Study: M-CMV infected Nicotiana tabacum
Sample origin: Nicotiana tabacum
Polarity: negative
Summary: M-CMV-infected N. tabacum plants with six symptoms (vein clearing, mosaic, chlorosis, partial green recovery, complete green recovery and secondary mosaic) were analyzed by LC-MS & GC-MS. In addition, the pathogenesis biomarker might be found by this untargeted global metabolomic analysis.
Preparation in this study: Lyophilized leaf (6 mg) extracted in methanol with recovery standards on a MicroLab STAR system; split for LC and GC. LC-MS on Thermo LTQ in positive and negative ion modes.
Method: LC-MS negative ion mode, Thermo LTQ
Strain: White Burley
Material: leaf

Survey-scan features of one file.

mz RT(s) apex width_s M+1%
293.0 164 7.1e2 13 -
320.1 165 1.6e3 2 -
367.2 165 1.6e3 3 -
417.3 165 1.5e3 2 -
160.2 165 1.1e3 10 -
316.1 165 8.7e2 5 -
516.6 165 7.0e2 2 -
615.4 165 6.6e2 3 -
685.8 165 6.5e2 3 -
175.0 165 4.2e3 2 -
236.7 165 3.4e3 17 -
321.2 165 1.1e3 1 -
755.3 165 8.8e2 2 -
471.2 165 8.7e2 3 -
470.7 166 1.6e3 1 -
536.4 166 7.2e2 7 -
535.4 166 7.2e2 7 -
684.1 166 3.3e3 1 28
435.2 166 2.2e3 2 29
178.1 166 1.1e3 3 -
82.3 166 8.4e2 10 -
511.2 166 7.2e2 6 -
501.1 167 3.9e3 2 36
251.0 167 1.3e3 4 -
347.1 167 1.1e3 2 23
514.3 167 1.0e3 8 -
500.2 167 9.7e2 5 -
521.4 167 6.7e2 5 -
504.1 167 6.3e2 4 -
301.2 167 6.2e2 20 -
641.4 167 8.3e2 4 -
258.5 167 8.3e2 2 -
564.4 167 6.4e2 5 -
395.1 168 3.2e3 2 -
441.1 168 1.9e3 2 -
278.7 168 8.9e2 14 -
206.2 168 8.9e2 4 -
606.5 168 7.1e2 3 -
450.7 168 7.1e2 5 -
388.3 168 6.8e2 2 -
361.3 168 6.5e2 7 -
387.0 168 1.2e3 5 -
266.3 168 9.0e2 5 -
220.2 168 8.6e2 2 -
697.1 169 5.3e3 2 40
236.2 169 1.9e3 2 -
278.2 169 7.5e2 5 -
311.3 169 7.2e2 8 -
758.5 169 7.1e2 4 -
602.2 169 6.9e2 4 -
306.6 169 6.2e2 5 -
367.0 169 8.1e2 4 -
217.0 169 7.6e2 13 -
415.2 170 1.3e3 2 44
292.5 170 7.3e2 7 -
370.2 170 6.7e2 5 -
425.1 170 1.4e3 5 26
514.8 170 8.6e2 2 -
459.2 170 7.3e2 3 -
375.2 170 7.1e2 3 -
260.0 170 6.9e2 9 -
767.1 170 6.7e2 3 -
325.5 170 6.5e2 3 -
537.0 171 2.9e3 2 -
453.4 171 1.6e3 4 33
401.1 171 1.2e3 3 -
394.3 171 1.1e3 2 -
258.7 171 1.1e3 6 -
372.3 171 9.5e2 5 -
266.5 171 9.5e2 4 -
315.0 171 7.9e2 7 -
749.9 171 6.7e2 8 -
395.1 171 3.9e3 2 22
442.2 171 2.6e3 2 43
507.3 171 1.2e3 2 50
389.1 171 1.1e3 14 -
247.1 172 1.8e3 2 -
303.1 172 1.4e3 2 -
160.2 172 1.3e3 6 -
265.1 172 6.6e2 11 -
657.1 172 6.5e2 1 -
472.8 172 4.1e3 3 14
263.1 172 1.7e3 2 -
701.5 172 8.0e2 3 -
538.4 172 6.7e2 5 -
435.3 173 2.1e3 2 -
670.3 173 1.7e3 2 -
412.9 173 1.5e3 4 -
373.3 173 1.4e3 3 -
455.2 173 9.1e2 3 -
274.6 173 8.4e2 4 -
391.2 173 8.3e2 1 -
649.3 173 8.2e2 3 -
229.0 173 1.8e3 20 -
837.8 173 1.3e3 3 -
470.5 173 8.3e2 3 -
405.1 173 6.9e2 4 -
267.1 173 6.8e2 6 -
694.2 173 6.4e2 5 -
837.2 174 2.0e3 2 -
244.5 174 1.2e3 4 -
836.5 174 1.1e3 3 -
418.8 174 8.6e2 2 -
466.3 174 6.9e2 3 -
613.2 174 6.7e2 3 -
414.3 174 6.6e2 6 -
293.2 174 6.3e2 7 -
387.1 174 3.9e3 4 35
250.7 174 2.4e3 4 -
430.8 174 2.3e3 1 -
299.2 174 1.4e3 2 -
409.1 174 6.6e2 2 -
230.1 175 1.2e3 2 -
278.3 175 6.5e2 3 -
686.4 175 4.4e3 3 -
296.1 175 1.8e3 4 -
250.1 175 1.0e3 3 -
497.1 175 7.2e2 4 -
481.4 175 6.7e2 3 -
462.3 175 6.7e2 5 -
284.1 175 3.7e3 4 27
494.5 175 1.6e3 4 -
379.2 175 1.5e3 3 -
859.0 175 1.3e3 3 -
498.4 175 1.3e3 3 -
329.3 175 1.1e3 3 -
272.0 175 1.1e3 3 -
842.1 175 1.1e3 1 -
359.1 175 1.0e3 2 -
843.1 175 1.0e3 2 52
663.4 175 7.8e2 2 -
234.0 176 5.4e3 2 -
437.2 176 4.4e3 2 33
622.3 176 3.0e3 2 50
823.0 176 2.5e3 2 -
453.1 176 2.3e3 2 -
439.2 176 2.0e3 2 39
640.2 176 1.9e3 3 43
363.2 176 1.8e3 3 -
263.0 176 1.4e3 2 -
493.3 176 1.4e3 2 -
624.3 176 1.2e3 2 -
455.1 176 1.1e3 3 -
257.2 176 1.0e3 6 -
343.3 176 7.1e2 3 -
491.2 176 6.5e2 12 -
500.5 176 6.4e2 1 -
602.1 176 5.7e3 2 28
821.0 176 4.2e3 2 -
261.9 176 4.1e3 2 -
638.2 176 3.7e3 2 22
467.3 176 3.3e3 2 -
243.2 176 3.2e3 2 -
236.0 176 3.1e3 2 -
244.9 176 2.4e3 3 -
245.9 176 1.9e3 2 -
855.1 176 1.2e3 3 72
451.1 176 1.1e3 3 -
839.3 176 9.8e2 2 79
509.5 176 9.7e2 3 -
315.9 176 9.4e2 3 -
258.2 176 8.9e2 3 -
535.3 176 8.6e2 3 -
819.1 177 2.9e3 3 50
216.2 177 2.4e3 2 -
385.2 177 2.2e3 3 -
312.5 177 2.1e3 3 -
471.0 177 1.9e3 1 -
857.1 177 1.8e3 3 33
359.9 177 1.2e3 5 -
298.1 177 1.1e3 3 -
347.3 177 1.1e3 4 -
462.8 177 1.0e3 2 -
536.2 177 1.0e3 3 -
378.2 177 9.8e2 4 -
510.6 177 9.6e2 2 -
642.1 177 9.0e2 4 51
384.2 177 7.8e2 3 -
317.7 177 7.1e2 9 -
361.3 177 6.8e2 5 -
332.1 177 1.7e3 2 -
305.3 177 1.7e3 3 -
330.0 177 9.5e2 3 -
322.1 177 8.2e2 3 -
307.1 177 6.4e2 3 -
314.7 178 9.5e2 6 -
375.1 178 9.1e2 3 -
281.4 178 1.7e3 2 -
464.3 178 1.2e3 5 -
350.6 178 1.1e3 2 -
924.4 178 6.7e2 3 -
521.3 178 6.7e2 7 -
414.3 179 3.9e3 2 -
539.0 179 1.4e3 3 37
316.3 179 8.3e2 5 -
445.2 179 6.5e2 4 -
356.7 179 6.3e2 3 -
435.3 179 2.2e3 2 -
519.1 179 1.6e3 2 -
293.2 179 1.0e3 3 -
